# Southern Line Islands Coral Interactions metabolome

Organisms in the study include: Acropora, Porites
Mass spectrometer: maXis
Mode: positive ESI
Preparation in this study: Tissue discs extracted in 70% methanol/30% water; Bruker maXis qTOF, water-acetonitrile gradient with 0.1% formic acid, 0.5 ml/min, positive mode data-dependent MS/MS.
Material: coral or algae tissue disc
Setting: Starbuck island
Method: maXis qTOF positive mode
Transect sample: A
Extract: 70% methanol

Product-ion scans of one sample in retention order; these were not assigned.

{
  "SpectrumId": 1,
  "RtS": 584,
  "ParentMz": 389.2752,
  "ions": [[101.0683, 16], [123.0892, 16], [141.9200, 12], [149.0372, 18], [150.0986, 16], [165.0536, 11], [177.1033, 17], [177.1453, 15], [201.0555, 11], [208.9550, 15], [219.1436, 13], [234.1390, 9], [259.1446, 15], [273.1616, 15], [277.1135, 12], [278.0155, 12], [278.1715, 14], [310.7745, 18], [317.2076, 12], [321.0977, 21], [321.2083, 17], [328.1682, 17], [329.1656, 10], [329.2296, 12], [331.1005, 22], [331.2130, 12], [332.3221, 13], [333.1809, 12], [335.2038, 12], [346.7647, 11], [370.1907, 17], [373.2684, 12], [378.2340, 9], [387.2499, 20], [387.2994, 12], [389.2755, 100]]
}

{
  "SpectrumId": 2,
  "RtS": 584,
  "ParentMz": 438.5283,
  "ions": [[113.0030, 10], [135.1245, 10], [137.0075, 9], [152.1249, 8], [155.1124, 8], [164.9338, 8], [169.0356, 8], [177.1453, 8], [186.8950, 7], [203.1495, 8], [205.0148, 8], [236.1137, 8], [242.3039, 19], [251.2118, 9], [253.1494, 8], [257.1554, 7], [265.1645, 7], [280.2402, 8], [284.2059, 8], [296.1914, 8], [304.0462, 7], [305.1579, 8], [309.1906, 10], [315.1655, 8], [315.1902, 8], [319.2386, 8], [324.2190, 9], [333.1790, 8], [377.7928, 7], [379.2206, 8], [419.3722, 12], [420.4734, 10], [435.2742, 14], [436.3380, 8], [436.3653, 7], [438.5268, 100]]
}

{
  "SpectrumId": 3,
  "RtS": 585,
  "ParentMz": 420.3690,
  "ions": [[105.0752, 30], [113.0645, 23], [122.0644, 83], [123.0517, 29], [123.0804, 24], [142.0718, 23], [148.1230, 30], [149.0298, 100], [158.9785, 23], [165.1329, 25], [171.0759, 26], [172.1816, 28], [173.1310, 26], [181.0938, 25], [189.0262, 24], [192.1477, 28], [193.0980, 29], [196.1022, 34], [209.0886, 28], [217.0918, 26], [237.1333, 25], [248.2018, 30], [280.3235, 23], [291.1705, 25], [293.1505, 24], [298.2881, 26], [332.3185, 24], [333.2589, 30], [359.2722, 24], [359.3604, 27], [359.4057, 32], [363.2004, 24], [375.1821, 28], [402.3594, 24], [417.2854, 35], [417.3933, 26]]
}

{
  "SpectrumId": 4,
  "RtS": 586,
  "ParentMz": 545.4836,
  "ions": [[124.0894, 13], [125.1359, 13], [167.1134, 13], [169.0565, 13], [184.9003, 15], [209.1507, 14], [222.0971, 13], [235.1421, 25], [288.2975, 12], [293.1403, 13], [302.1508, 13], [331.2671, 12], [333.2953, 12], [343.2451, 14], [373.3222, 14], [376.2276, 17], [415.3749, 15], [433.3371, 12], [457.4575, 18], [459.4013, 13], [477.3954, 12], [481.2884, 19], [483.3915, 18], [487.3492, 13], [499.4944, 20], [503.5373, 14], [512.3881, 15], [513.3528, 15], [519.6949, 13], [527.4795, 19], [542.5931, 12], [543.3131, 14], [543.4450, 37], [543.4772, 50], [543.5561, 13], [545.4866, 100]]
}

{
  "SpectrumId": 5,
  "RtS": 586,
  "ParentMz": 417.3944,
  "ions": [[110.1021, 35], [114.0954, 26], [122.0638, 100], [133.0640, 33], [147.1290, 30], [149.0327, 85], [158.9710, 28], [169.0643, 32], [189.1083, 28], [194.0950, 35], [218.1430, 28], [219.1407, 33], [237.1272, 36], [240.9276, 27], [263.1814, 36], [274.1263, 30], [275.2017, 43], [277.1798, 35], [286.3575, 30], [293.2119, 28], [313.2321, 26], [319.8221, 26], [332.3112, 30], [333.0591, 48], [345.2023, 28], [357.2452, 39], [358.3462, 27], [359.2812, 35], [360.3364, 38], [361.1911, 32], [373.2569, 28], [399.4024, 40], [415.2654, 44], [415.3085, 35], [415.3831, 48], [417.3891, 47]]
}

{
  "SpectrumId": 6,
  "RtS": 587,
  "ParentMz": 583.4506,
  "ions": [[105.0936, 14], [107.9738, 14], [111.1258, 14], [113.1428, 14], [133.0732, 21], [151.1225, 16], [158.9676, 12], [161.0666, 21], [165.1789, 15], [174.9480, 20], [179.0773, 29], [186.0850, 13], [187.1100, 12], [190.1401, 16], [207.0776, 74], [208.0794, 14], [208.1502, 14], [225.0896, 100], [226.0913, 22], [235.0689, 14], [235.1622, 17], [254.2941, 22], [256.2689, 13], [264.1359, 22], [281.1448, 21], [299.1723, 13], [323.2341, 14], [379.2500, 14], [413.4179, 15], [468.5710, 19], [492.6010, 13], [499.5331, 17], [523.3768, 14], [581.3884, 32], [581.4634, 26], [581.4965, 27]]
}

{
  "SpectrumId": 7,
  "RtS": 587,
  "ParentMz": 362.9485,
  "ions": [[137.0494, 14], [139.0513, 13], [151.0857, 15], [158.9711, 27], [169.0876, 17], [179.1111, 16], [181.0984, 27], [201.1628, 15], [203.1239, 16], [209.0899, 13], [224.8703, 17], [225.0195, 15], [226.9626, 32], [228.9720, 13], [249.1173, 14], [249.2000, 17], [251.1014, 17], [261.1607, 18], [273.1813, 13], [277.1964, 21], [280.0869, 13], [291.1739, 14], [293.2221, 15], [296.3525, 18], [303.1742, 15], [303.2130, 23], [305.1787, 15], [319.1954, 13], [332.2641, 14], [360.2401, 17], [360.3044, 13], [361.1733, 24], [361.2059, 18], [361.2480, 35], [361.2549, 41], [361.2906, 100]]
}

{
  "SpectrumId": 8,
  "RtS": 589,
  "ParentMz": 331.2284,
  "ions": [[119.0943, 14], [135.1315, 32], [151.0833, 17], [200.9511, 10], [206.2163, 22], [233.1138, 15], [273.1813, 10], [277.1964, 14], [288.2569, 10], [290.9124, 6], [292.0678, 6], [292.7520, 13], [292.7860, 7], [303.2139, 6], [325.7116, 15], [329.2126, 20], [331.2266, 100]]
}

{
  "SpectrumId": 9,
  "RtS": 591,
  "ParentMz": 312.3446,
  "ions": [[107.9718, 22], [109.1123, 68], [112.1183, 55], [123.0517, 49], [137.0681, 49], [137.1030, 77], [143.0842, 40], [144.1290, 100], [151.0833, 25], [179.0072, 51], [184.1263, 64], [203.1580, 53], [216.0314, 33], [240.0818, 58], [241.0141, 36], [241.1903, 23], [252.2888, 53], [266.2951, 56], [270.2972, 42], [284.3099, 49], [294.3135, 58]]
}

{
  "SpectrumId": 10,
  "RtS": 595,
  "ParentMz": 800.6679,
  "ions": [[121.1107, 63], [157.1337, 60], [180.1246, 67], [191.1503, 59], [213.1455, 59], [281.2096, 63], [287.1284, 79], [289.2606, 77], [319.2455, 81], [325.1908, 60], [336.1905, 64], [339.2045, 64], [352.9365, 66], [355.0986, 71], [363.2618, 67], [382.2639, 63], [383.2335, 61], [387.2771, 100], [394.1505, 60], [478.9440, 60], [497.3787, 67], [498.9603, 63], [506.4130, 66], [552.4347, 66], [556.9867, 71], [579.4184, 63], [588.5527, 59], [601.9998, 67], [609.4263, 64], [640.5092, 80], [672.1844, 66], [697.6617, 63], [742.6589, 63], [796.6299, 63], [797.6101, 77], [797.6711, 76]]
}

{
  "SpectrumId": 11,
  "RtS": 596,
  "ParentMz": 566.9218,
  "ions": [[123.0548, 12], [137.1276, 8], [158.9780, 17], [179.0789, 8], [207.1267, 8], [226.9738, 100], [265.1664, 8], [269.1812, 10], [282.3419, 16], [285.3200, 10], [294.9720, 25], [301.2097, 9], [309.3511, 9], [362.9597, 19], [363.9564, 8], [372.3815, 8], [407.2870, 8], [407.3874, 8], [417.2816, 8], [427.3604, 8], [430.9457, 8], [437.3014, 8], [455.3616, 11], [478.4649, 9], [519.5660, 8], [520.6415, 26], [529.4736, 8], [531.5367, 8], [535.9421, 9], [563.4080, 13], [563.4423, 13], [563.4930, 9], [564.4050, 8], [564.7013, 12], [564.7695, 9], [565.4175, 18]]
}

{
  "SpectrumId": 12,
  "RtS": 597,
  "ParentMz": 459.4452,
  "ions": [[57.0670, 86], [88.0332, 73], [123.0934, 77], [135.1349, 70], [183.2205, 79], [191.0291, 96], [194.1012, 86], [221.1465, 71], [226.9712, 70], [237.1404, 70], [249.1843, 100], [263.1443, 77], [286.3462, 79], [291.1049, 82], [291.1456, 84], [307.2713, 77], [319.2029, 68], [321.6753, 68], [329.1942, 71], [331.2451, 79], [361.7722, 71], [373.2575, 71], [399.4036, 73], [401.4070, 71], [401.9057, 80], [403.3195, 75], [417.3789, 68], [420.1487, 73], [442.3897, 71], [444.3638, 82], [446.3128, 71], [457.3002, 70], [457.3308, 70], [457.3932, 80], [457.4408, 100], [457.5062, 73]]
}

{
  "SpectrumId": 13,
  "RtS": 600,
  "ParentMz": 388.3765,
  "ions": [[124.0990, 47], [133.1076, 70], [146.1132, 59], [149.0314, 74], [163.0871, 100], [178.9587, 46], [179.1265, 50], [181.1006, 69], [193.1005, 49], [209.1019, 45], [217.0656, 64], [221.1817, 43], [223.0744, 74], [229.1984, 45], [233.1022, 64], [235.1550, 43], [247.1283, 42], [263.1794, 41], [277.1615, 64], [279.2065, 49], [291.1928, 53], [301.2160, 43], [303.1883, 53], [303.2532, 59], [313.1746, 55], [317.2492, 58], [318.2391, 66], [321.2074, 50], [321.3358, 46], [332.3033, 47], [334.3492, 43], [341.2367, 69], [345.1870, 61], [359.2131, 54], [368.2134, 51], [386.3055, 49]]
}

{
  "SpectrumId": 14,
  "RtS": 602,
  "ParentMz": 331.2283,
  "ions": [[122.1025, 68], [123.1274, 81], [132.0862, 72], [146.1227, 89], [161.1078, 55], [162.1579, 77], [177.0492, 94], [188.1073, 64], [199.1463, 85], [218.1093, 74], [224.0564, 100], [226.9617, 25], [229.9673, 79], [230.0005, 60], [235.1212, 40], [259.1712, 77], [273.1398, 57], [273.1694, 68], [277.2938, 74], [313.1885, 87], [314.2003, 68], [319.8993, 58], [329.2246, 81]]
}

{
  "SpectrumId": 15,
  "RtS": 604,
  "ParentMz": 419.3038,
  "ions": [[95.0902, 30], [109.1084, 33], [113.0774, 40], [123.0543, 45], [123.0897, 25], [146.9996, 36], [153.0677, 46], [167.0839, 33], [176.1232, 27], [184.9861, 36], [207.1201, 34], [207.1946, 45], [216.9449, 25], [218.9402, 28], [219.1611, 26], [235.1514, 29], [236.0588, 25], [277.1760, 31], [313.2233, 26], [316.2247, 27], [329.3159, 28], [337.2812, 29], [350.2191, 32], [353.1953, 34], [357.2797, 25], [358.3188, 25], [359.2893, 29], [361.2665, 27], [361.3091, 27], [391.2497, 31], [391.3127, 29], [401.2722, 25], [416.3411, 31], [417.2813, 32], [417.3178, 26], [417.3420, 100]]
}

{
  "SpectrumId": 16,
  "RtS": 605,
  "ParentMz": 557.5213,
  "ions": [[122.9550, 40], [158.9831, 51], [163.0901, 40], [178.1088, 36], [193.1056, 41], [222.1681, 41], [228.0693, 34], [252.1470, 36], [261.2096, 47], [283.3352, 33], [307.1830, 42], [323.2505, 34], [339.0894, 37], [340.3942, 50], [347.2789, 39], [351.1734, 35], [381.6982, 35], [385.2569, 33], [389.3189, 34], [412.2694, 37], [417.0644, 38], [423.2742, 54], [466.9430, 41], [519.6337, 39], [538.9484, 46], [541.4976, 48], [554.4105, 73], [554.9244, 55], [555.3825, 45], [555.4781, 45], [555.5358, 100], [555.8997, 33]]
}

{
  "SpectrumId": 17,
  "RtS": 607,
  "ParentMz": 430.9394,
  "ions": [[105.0842, 11], [119.0888, 12], [123.1169, 12], [125.1393, 9], [148.9494, 12], [158.9783, 100], [163.0873, 12], [165.1169, 14], [175.0897, 9], [183.0775, 11], [205.1116, 9], [206.1420, 9], [216.1807, 12], [226.9696, 17], [235.1333, 9], [270.2032, 10], [277.1668, 9], [282.2105, 9], [304.1865, 10], [307.2979, 10], [325.2393, 11], [333.2463, 12], [356.8579, 10], [361.3010, 11], [371.1857, 10], [371.2816, 10], [376.2611, 10], [389.2907, 11], [390.1906, 10], [395.2830, 13], [413.2228, 9], [419.7587, 13], [424.3632, 12], [429.2551, 16], [429.2928, 15], [429.3335, 13]]
}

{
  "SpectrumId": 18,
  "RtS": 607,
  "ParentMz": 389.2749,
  "ions": [[97.0732, 41], [123.1323, 37], [124.0928, 45], [139.1161, 46], [140.0002, 49], [147.0389, 42], [149.0368, 80], [163.0568, 44], [163.0975, 48], [179.1320, 36], [181.1329, 52], [184.9893, 41], [185.9028, 42], [189.0888, 36], [202.0869, 47], [205.1344, 43], [209.0931, 45], [221.1313, 48], [233.1384, 42], [235.1486, 46], [275.1498, 51], [277.1642, 96], [279.1493, 49], [280.1845, 49], [319.1371, 37], [321.1886, 40], [331.2194, 57], [332.2079, 44], [333.2209, 42], [341.2389, 43], [360.1858, 40], [367.4333, 56], [373.2748, 37], [387.2435, 58], [387.2695, 77], [387.3237, 100]]
}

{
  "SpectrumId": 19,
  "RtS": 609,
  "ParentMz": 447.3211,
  "ions": [[103.0498, 46], [105.0089, 73], [123.0508, 54], [150.0350, 57], [151.1537, 53], [158.9793, 94], [172.0272, 48], [173.1281, 47], [186.1392, 52], [207.1179, 46], [221.1701, 51], [223.1548, 48], [234.0301, 57], [235.1503, 48], [237.1524, 49], [246.0437, 48], [269.1021, 55], [294.9817, 51], [331.2891, 49], [335.2045, 45], [335.2373, 48], [336.2074, 45], [337.2301, 54], [357.2383, 51], [360.0465, 46], [386.3358, 55], [387.2831, 48], [388.3258, 100], [391.2180, 52], [391.2928, 55], [400.2935, 47], [401.4163, 49], [427.2800, 61], [429.3410, 51], [445.3130, 81], [445.3765, 58]]
}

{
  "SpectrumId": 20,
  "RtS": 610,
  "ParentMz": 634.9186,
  "ions": [[47.9409, 8], [149.1464, 8], [157.1090, 8], [158.9785, 22], [226.9699, 100], [227.9772, 8], [237.1187, 7], [237.1800, 7], [253.1187, 7], [254.2029, 8], [259.9409, 7], [263.2245, 7], [280.1683, 7], [294.9749, 7], [321.1712, 7], [337.1825, 7], [349.2216, 9], [363.2163, 10], [388.9771, 7], [393.2994, 7], [427.3170, 7], [430.9372, 7], [434.2948, 7], [434.3694, 7], [445.3860, 7], [449.3434, 7], [461.3633, 7], [488.3832, 7], [521.3553, 11], [523.3008, 7], [577.4108, 7], [610.9955, 7], [631.5292, 12], [631.5401, 7], [632.5811, 10], [632.6335, 9]]
}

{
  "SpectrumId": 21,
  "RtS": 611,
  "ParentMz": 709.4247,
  "ions": [[115.0852, 43], [145.0594, 39], [174.9478, 36], [181.1374, 58], [226.9743, 37], [230.2709, 39], [245.0020, 37], [260.0853, 39], [279.0965, 35], [286.3488, 40], [313.7168, 40], [333.2358, 37], [349.2550, 36], [354.3698, 35], [362.9566, 40], [373.2637, 38], [379.9462, 34], [382.4489, 36], [393.3073, 35], [433.2625, 48], [442.3164, 36], [481.3007, 44], [503.2838, 36], [505.4071, 40], [515.4125, 36], [545.3708, 36], [571.3456, 37], [574.4996, 35], [643.5760, 36], [671.4315, 35], [706.4980, 47], [706.5906, 100], [706.6757, 41], [707.0620, 38], [707.4527, 37], [707.5746, 61]]
}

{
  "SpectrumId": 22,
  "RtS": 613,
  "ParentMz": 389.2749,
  "ions": [[149.0334, 61], [149.0686, 58], [153.1424, 58], [163.1663, 68], [165.0634, 53], [167.0230, 66], [179.0816, 50], [193.0924, 43], [207.1293, 59], [221.1641, 43], [247.1345, 74], [249.1286, 51], [249.1946, 53], [249.2166, 65], [266.1941, 62], [271.7960, 54], [275.1486, 65], [276.2176, 51], [279.1596, 47], [289.1581, 50], [292.1919, 55], [296.2102, 49], [298.2142, 43], [309.3149, 49], [313.2305, 59], [319.2510, 47], [321.1961, 54], [323.1468, 62], [331.2447, 49], [333.1995, 100], [341.2203, 78], [347.3234, 81], [371.2354, 62], [387.2289, 49], [387.2747, 85], [387.3261, 46]]
}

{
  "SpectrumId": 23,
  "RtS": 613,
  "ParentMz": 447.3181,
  "ions": [[52.0683, 33], [106.9608, 35], [107.0523, 35], [123.9821, 31], [125.1083, 30], [127.1200, 31], [148.9350, 31], [158.9722, 29], [177.1080, 31], [178.1877, 39], [193.1478, 31], [203.0503, 30], [205.1404, 33], [235.1153, 37], [235.1458, 29], [243.0617, 38], [249.1694, 27], [277.2175, 29], [279.1735, 56], [283.2149, 31], [291.2021, 30], [291.2603, 30], [321.2710, 32], [331.3092, 33], [333.1831, 37], [335.2176, 34], [336.2183, 31], [346.2151, 39], [359.2901, 35], [377.2351, 31], [389.3308, 33], [391.2337, 29], [429.2983, 50], [445.3158, 49], [445.3612, 100], [445.3977, 61]]
}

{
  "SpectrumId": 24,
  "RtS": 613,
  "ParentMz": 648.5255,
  "ions": [[181.1572, 20], [186.1473, 22], [215.0937, 27], [219.2324, 21], [226.9702, 40], [233.1356, 20], [277.2308, 19], [286.1651, 100], [322.1890, 30], [350.1822, 25], [360.2487, 31], [361.2615, 32], [365.2598, 21], [378.2607, 61], [378.9458, 20], [379.2726, 44], [380.2643, 20], [391.3045, 21], [392.1870, 21], [406.2623, 26], [407.2557, 26], [424.2835, 20], [437.3239, 21], [462.3291, 32], [533.3935, 19], [536.4063, 25], [557.3965, 21], [567.6027, 25], [645.5319, 22], [645.5479, 25], [645.5752, 35], [645.5891, 31], [645.6089, 24], [646.5636, 29], [646.5967, 36], [648.5175, 58]]
}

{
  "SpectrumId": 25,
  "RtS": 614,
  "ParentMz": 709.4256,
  "ions": [[130.1655, 42], [144.0877, 47], [177.1053, 43], [180.9135, 42], [181.1036, 46], [208.2480, 42], [229.2135, 49], [236.1296, 51], [261.0942, 41], [279.1121, 43], [290.1608, 49], [297.1078, 42], [306.9111, 42], [311.3100, 41], [315.1982, 43], [325.1859, 43], [336.1927, 45], [336.2365, 47], [353.1979, 46], [358.3036, 45], [391.2828, 40], [394.3185, 47], [396.3051, 41], [410.2964, 68], [427.3385, 41], [480.5411, 41], [481.5408, 43], [487.4423, 48], [507.1895, 42], [645.5670, 46], [655.9660, 46], [706.4533, 46], [706.5792, 100], [707.5032, 57], [707.5405, 49], [707.5892, 41]]
}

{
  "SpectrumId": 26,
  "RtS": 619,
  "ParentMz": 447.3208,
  "ions": [[106.9555, 22], [123.0905, 15], [157.1163, 25], [163.0925, 18], [175.0451, 19], [175.1268, 16], [188.9905, 16], [194.1033, 17], [223.1131, 16], [226.9641, 22], [235.1427, 15], [243.9655, 21], [244.9364, 15], [255.0794, 16], [259.0526, 16], [265.1753, 21], [277.1346, 15], [279.1429, 16], [287.1611, 16], [319.2157, 15], [333.2321, 16], [333.3006, 16], [337.4017, 16], [345.2173, 19], [349.2698, 16], [359.2933, 16], [382.9900, 17], [388.2693, 17], [411.7760, 18], [427.2963, 28], [429.2916, 18], [431.3421, 16], [445.2668, 47], [445.3170, 66], [445.3766, 45], [445.4012, 100]]
}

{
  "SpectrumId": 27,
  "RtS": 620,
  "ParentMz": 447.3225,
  "ions": [[122.0790, 20], [125.0415, 19], [160.0665, 19], [163.0849, 23], [174.9592, 20], [178.9936, 21], [180.9964, 20], [186.1228, 19], [191.0235, 20], [203.1098, 19], [205.1032, 20], [225.0916, 21], [251.1401, 20], [267.0358, 21], [301.2224, 19], [311.1641, 22], [315.2309, 22], [333.2466, 22], [345.2379, 42], [347.2454, 20], [358.2546, 20], [361.2862, 20], [378.2834, 19], [381.8378, 19], [387.2252, 21], [387.2934, 22], [387.3312, 30], [389.2506, 24], [389.3354, 31], [412.7702, 20], [429.3108, 20], [445.2613, 22], [445.3186, 62], [445.3610, 100], [445.4029, 55], [445.4908, 23]]
}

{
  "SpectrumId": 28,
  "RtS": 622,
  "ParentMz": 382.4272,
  "ions": [[107.0976, 5], [109.0717, 4], [113.1278, 4], [118.1005, 4], [125.1016, 4], [138.0805, 4], [139.0927, 4], [139.1467, 4], [140.1497, 4], [140.1560, 4], [158.1663, 100], [159.1689, 19], [172.1856, 14], [176.1899, 5], [179.1587, 5], [227.0488, 5], [254.3106, 5], [267.1514, 6], [267.3221, 4], [291.1787, 4], [315.2460, 5], [317.3229, 4], [363.2714, 4], [364.4256, 6]]
}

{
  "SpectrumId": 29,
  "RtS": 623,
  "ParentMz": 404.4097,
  "ions": [[123.0539, 59], [132.9942, 41], [134.1076, 44], [137.0742, 43], [140.0616, 59], [151.0802, 49], [165.0915, 44], [165.1094, 45], [177.1079, 41], [185.8459, 46], [191.1638, 48], [227.1088, 46], [237.0879, 45], [245.2044, 49], [256.1709, 45], [267.1333, 45], [275.1863, 55], [293.1554, 41], [299.1910, 43], [303.1669, 48], [314.2069, 51], [315.1920, 50], [317.2024, 52], [317.2695, 54], [319.1374, 44], [331.2329, 87], [333.2069, 51], [335.1970, 54], [346.1964, 41], [346.2742, 41], [347.2235, 48], [362.2667, 44], [387.3220, 55], [402.3548, 48], [402.4395, 59], [402.4677, 100]]
}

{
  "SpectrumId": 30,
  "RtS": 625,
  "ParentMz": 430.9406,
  "ions": [[90.9876, 24], [109.1112, 25], [132.9988, 24], [140.0898, 23], [144.0589, 26], [149.1050, 23], [156.9566, 22], [158.9227, 22], [158.9752, 100], [161.0779, 22], [169.1001, 25], [203.1325, 31], [221.0900, 23], [222.1448, 27], [226.9709, 43], [264.2522, 22], [268.1917, 25], [277.1213, 22], [279.1661, 22], [293.1724, 34], [313.2197, 22], [322.3670, 27], [329.2507, 25], [333.1956, 22], [335.2625, 24], [338.3690, 37], [343.2031, 22], [344.3619, 28], [374.2601, 22], [375.2654, 22], [413.2959, 23], [429.2459, 25], [429.3016, 52], [429.3542, 26], [429.3670, 31], [429.4136, 22]]
}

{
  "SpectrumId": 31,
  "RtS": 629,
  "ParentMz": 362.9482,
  "ions": [[95.0919, 17], [121.0749, 15], [123.0547, 15], [132.9198, 18], [150.1119, 15], [157.1327, 16], [158.9784, 100], [164.0946, 15], [171.0772, 20], [177.1069, 15], [197.1424, 15], [199.1738, 17], [215.1832, 15], [226.9664, 40], [227.9770, 28], [249.1403, 19], [261.9109, 17], [262.2074, 15], [263.1881, 15], [268.3246, 15], [275.1865, 17], [285.2040, 17], [298.2616, 16], [301.2502, 17], [303.2218, 16], [303.2607, 21], [304.1966, 19], [305.1659, 15], [317.2316, 16], [319.2258, 16], [344.2138, 16], [358.3898, 20], [360.2973, 26], [361.1711, 17], [361.2633, 92], [361.3059, 69]]
}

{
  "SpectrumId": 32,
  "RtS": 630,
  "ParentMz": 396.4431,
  "ions": [[78.0842, 41], [97.1102, 46], [122.9335, 40], [124.0527, 39], [144.1521, 38], [149.1463, 47], [171.1226, 36], [172.1866, 37], [178.1134, 37], [179.0125, 32], [179.1963, 34], [186.1448, 38], [191.0899, 31], [193.1840, 31], [195.1588, 32], [221.1350, 34], [226.9792, 39], [235.1373, 30], [235.1922, 36], [247.1790, 32], [259.1625, 41], [284.3272, 100], [285.3242, 31], [286.1647, 54], [289.2370, 47], [307.2438, 31], [308.2564, 40], [312.3553, 38], [323.1912, 58], [355.1851, 37], [357.2400, 36], [369.9046, 56], [376.2751, 32], [393.2576, 42], [394.2592, 40], [394.4448, 35]]
}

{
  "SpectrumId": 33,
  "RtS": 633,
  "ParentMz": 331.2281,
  "ions": [[107.0543, 90], [107.1058, 60], [121.9692, 52], [145.1173, 79], [149.0812, 79], [173.1418, 88], [175.1143, 71], [177.1484, 100], [179.0850, 69], [185.1149, 25], [193.0933, 29], [219.1599, 100], [229.1455, 73], [240.2968, 79], [241.2976, 56], [245.2122, 90], [248.0788, 56], [261.1538, 54], [265.1739, 56], [273.2009, 48], [291.1640, 50], [295.1855, 94], [316.2096, 58], [329.2282, 63]]
}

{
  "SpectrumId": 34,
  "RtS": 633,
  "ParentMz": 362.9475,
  "ions": [[105.0802, 14], [125.1240, 15], [137.0722, 16], [154.0877, 15], [158.9799, 93], [160.9876, 14], [165.1765, 16], [185.1338, 19], [203.1620, 14], [207.1590, 16], [219.1275, 14], [226.9759, 43], [233.1492, 17], [247.1861, 15], [249.1459, 13], [273.1614, 13], [275.1817, 18], [275.2313, 14], [297.0900, 18], [303.1391, 16], [303.1902, 20], [303.2248, 15], [303.2491, 14], [305.2198, 16], [307.2657, 15], [331.2901, 13], [340.2771, 15], [344.1987, 13], [360.1892, 14], [360.2950, 13], [360.3630, 14], [361.1776, 21], [361.2047, 31], [361.2615, 60], [361.2689, 33], [361.3060, 100]]
}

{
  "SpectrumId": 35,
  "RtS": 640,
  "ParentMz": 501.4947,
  "ions": [[116.0696, 12], [158.9809, 100], [160.0596, 13], [173.1051, 13], [197.0996, 13], [209.0945, 15], [226.9712, 48], [249.1490, 16], [261.1796, 12], [263.1520, 14], [267.1548, 13], [287.0519, 13], [297.1552, 14], [319.2651, 13], [333.2421, 14], [349.2951, 13], [367.2347, 14], [389.3025, 14], [415.4362, 21], [425.2169, 15], [433.3204, 13], [441.2119, 12], [443.3869, 20], [445.3638, 15], [445.4154, 13], [445.4449, 12], [468.3673, 13], [481.4277, 13], [489.0393, 13], [498.3784, 15], [499.3335, 18], [499.3653, 13], [499.4180, 21], [499.4990, 36]]
}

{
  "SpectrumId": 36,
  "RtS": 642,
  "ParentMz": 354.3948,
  "ions": [[97.1144, 58], [98.1095, 68], [103.1043, 33], [105.0802, 64], [112.1237, 49], [117.1185, 55], [123.0531, 35], [123.0924, 65], [127.1247, 62], [135.0176, 64], [149.1517, 70], [159.0789, 49], [167.1188, 42], [173.0606, 45], [178.9997, 58], [185.1311, 62], [203.1449, 44], [234.1776, 33], [238.1879, 38], [266.3102, 47], [267.3137, 67], [284.3195, 36], [285.1027, 47], [285.1800, 53], [298.3383, 76], [299.3380, 40], [300.3445, 45], [306.2582, 47], [324.2237, 50], [336.2758, 73], [336.3997, 100], [349.2058, 35], [352.2215, 47], [352.2999, 40], [352.3373, 63], [352.7746, 32]]
}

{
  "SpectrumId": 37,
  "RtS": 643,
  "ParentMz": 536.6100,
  "ions": [[95.0909, 45], [106.9699, 49], [123.0575, 45], [138.0691, 41], [147.0759, 41], [158.9797, 43], [173.0947, 42], [178.1698, 42], [195.1595, 43], [198.0985, 47], [220.9996, 41], [227.1072, 43], [239.1196, 52], [269.1920, 44], [281.0795, 100], [282.0845, 48], [282.3422, 71], [284.3250, 45], [299.0947, 96], [300.0911, 71], [341.0670, 86], [342.8227, 48], [345.0163, 68], [357.2450, 50], [359.0667, 75], [360.0722, 47], [377.3080, 63], [404.4014, 46], [416.0887, 49], [459.4330, 45], [495.3210, 67], [504.8664, 43], [520.5978, 45], [533.9186, 51], [534.4042, 70], [534.8849, 83]]
}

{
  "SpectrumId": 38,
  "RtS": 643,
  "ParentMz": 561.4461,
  "ions": [[122.1053, 34], [147.0201, 33], [153.0689, 39], [207.1313, 32], [221.1328, 31], [226.0586, 43], [226.9773, 55], [249.1333, 34], [249.2074, 32], [270.3395, 42], [279.1473, 33], [284.3228, 51], [285.1396, 33], [310.1580, 32], [324.1377, 35], [361.3030, 47], [364.3871, 41], [375.2693, 41], [377.3776, 35], [389.2986, 33], [427.3168, 36], [448.4368, 35], [449.3428, 57], [465.3095, 32], [497.3318, 33], [501.4642, 69], [502.4319, 35], [545.3718, 38], [558.4530, 36], [558.5418, 41], [558.6105, 47], [559.3949, 64], [559.4911, 63], [559.5262, 100], [559.5705, 56], [559.6035, 64]]
}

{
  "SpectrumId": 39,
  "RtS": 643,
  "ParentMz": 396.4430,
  "ions": [[95.0971, 22], [109.0759, 39], [137.1119, 24], [140.1656, 33], [145.1556, 34], [147.1312, 52], [152.1714, 24], [172.1882, 100], [173.1868, 25], [174.1963, 33], [186.1400, 23], [186.2052, 24], [189.0708, 24], [191.0437, 30], [191.0905, 26], [205.1671, 33], [207.1591, 22], [214.1443, 33], [234.1441, 33], [259.1089, 31], [261.1152, 26], [261.1699, 28], [262.1777, 31], [269.1888, 28], [273.1647, 26], [296.2330, 31], [308.2330, 29], [311.3756, 33], [324.2273, 29], [327.2053, 28], [335.3274, 25], [357.1886, 29], [378.4554, 34], [394.2548, 27], [394.3853, 23], [394.4445, 28]]
}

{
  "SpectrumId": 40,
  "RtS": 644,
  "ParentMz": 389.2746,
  "ions": [[123.0553, 42], [163.1872, 51], [189.0004, 42], [189.1638, 51], [190.1891, 45], [206.7839, 44], [207.1190, 47], [209.0974, 53], [214.1734, 47], [231.1264, 39], [235.1625, 52], [237.1660, 40], [243.1905, 47], [245.1780, 51], [252.2028, 49], [261.1732, 44], [263.1617, 42], [295.2232, 45], [296.2604, 47], [298.2852, 50], [299.1910, 43], [303.2491, 47], [307.1855, 40], [321.2165, 44], [327.1936, 43], [329.1939, 43], [330.2041, 43], [331.2466, 48], [332.2364, 51], [341.2231, 44], [341.3979, 52], [343.2651, 60], [361.3537, 43], [371.2891, 40], [387.2832, 100], [387.3766, 39]]
}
